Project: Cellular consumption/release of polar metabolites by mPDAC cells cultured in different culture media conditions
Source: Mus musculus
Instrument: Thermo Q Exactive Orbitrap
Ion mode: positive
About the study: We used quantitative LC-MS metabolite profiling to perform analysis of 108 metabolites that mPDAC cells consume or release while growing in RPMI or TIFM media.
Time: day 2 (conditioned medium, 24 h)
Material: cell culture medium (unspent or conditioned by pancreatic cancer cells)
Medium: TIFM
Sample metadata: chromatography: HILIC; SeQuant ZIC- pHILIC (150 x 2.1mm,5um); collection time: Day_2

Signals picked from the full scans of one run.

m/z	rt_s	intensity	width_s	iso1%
270.139	629	3.4e5	7	-
148.048	629	3.2e5	12	-
188.445	629	3.0e5	16	-
101.035	629	2.5e5	12	-
662.516	629	2.5e5	15	-
204.106	631	8.4e5	14	-
424.001	631	7.6e5	7	-
351.199	631	7.0e5	8	-
70.065	631	6.2e5	8	-
638.041	631	4.6e5	9	-
364.166	631	4.6e5	9	-
164.094	631	4.1e5	7	-
158.093	631	2.9e5	7	-
130.055	631	2.9e5	6	-
395.815	631	2.2e5	6	-
130.098	631	2.1e5	8	-
197.042	631	1.9e5	6	-
206.124	632	5.3e5	16	-
87.603	632	1.6e5	6	-
142.292	632	1.6e5	5	-
274.104	633	4.4e5	9	-
159.508	633	3.6e5	14	-
204.087	633	3.6e5	11	-
355.369	633	3.1e5	15	-
170.043	633	2.7e5	9	-
415.212	633	2.7e5	6	-
141.066	633	2.3e5	11	-
185.093	633	2.1e5	8	-
184.100	633	1.9e5	7	-
271.356	633	1.7e5	8	-
148.080	634	5.0e5	11	-
296.213	634	3.6e5	12	-
296.157	634	3.1e5	21	-
144.066	635	9.1e5	12	-
335.005	635	2.1e5	6	-
74.199	635	7.9e4	7	-
150.086	636	4.9e5	11	-
179.085	636	3.8e5	9	-
167.094	636	2.7e5	8	-
137.046	636	2.3e5	52	-
76.031	636	2.0e5	12	-
156.027	636	9.6e4	5	-
137.055	638	9.2e5	11	-
177.062	638	3.8e5	11	-
116.035	638	3.4e5	8	-
120.048	638	3.2e5	11	-
88.040	638	3.1e5	12	-
212.140	638	2.2e5	20	-
166.108	638	2.0e5	13	-
337.042	638	1.9e5	6	-
161.075	638	1.6e5	5	-
74.024	638	1.3e5	12	-
178.009	639	6.0e5	11	-
182.023	639	5.9e5	12	-
175.072	639	2.9e5	11	-
140.063	639	2.8e5	11	-
280.166	639	1.9e5	11	-
110.072	639	1.4e5	5	-
169.843	639	1.2e5	7	-
91.050	640	5.7e5	11	-
290.137	640	2.9e5	14	-
191.111	640	2.1e5	12	-
346.102	640	1.5e5	8	-
238.181	640	1.3e5	6	-
98.072	640	1.2e5	7	-
199.044	641	5.3e5	11	-
638.032	642	3.6e5	24	-
192.033	642	2.5e5	17	-
377.146	642	2.2e5	6	-
324.046	642	2.1e5	15	-
302.064	644	4.4e5	11	-
325.172	644	2.4e5	5	-
76.076	644	2.2e5	40	-
159.565	644	2.1e5	23	-
72.699	644	9.3e4	12	-
300.188	645	5.8e5	14	-
104.076	645	1.7e5	9	-
201.666	645	1.3e5	7	-
234.078	646	6.2e5	43	-
148.114	646	3.6e5	20	-
284.054	646	3.2e5	11	-
213.090	646	3.0e5	9	-
283.123	646	2.3e5	6	-
85.198	646	2.1e5	12	-
91.725	646	1.3e5	11	-
424.032	647	4.0e5	7	-
662.501	647	3.1e5	7	-
335.039	647	2.7e5	7	-
178.092	647	2.5e5	14	-
463.897	647	2.0e5	6	-
188.457	647	1.7e5	7	-
264.962	647	1.7e5	6	-
88.776	647	1.6e5	15	-
85.183	647	1.3e5	12	-
298.053	648	6.6e5	19	-
285.169	648	4.2e5	7	-
115.070	648	3.4e5	21	-
283.154	648	3.3e5	13	-
298.101	648	2.3e5	9	-
294.445	648	2.3e5	20	-
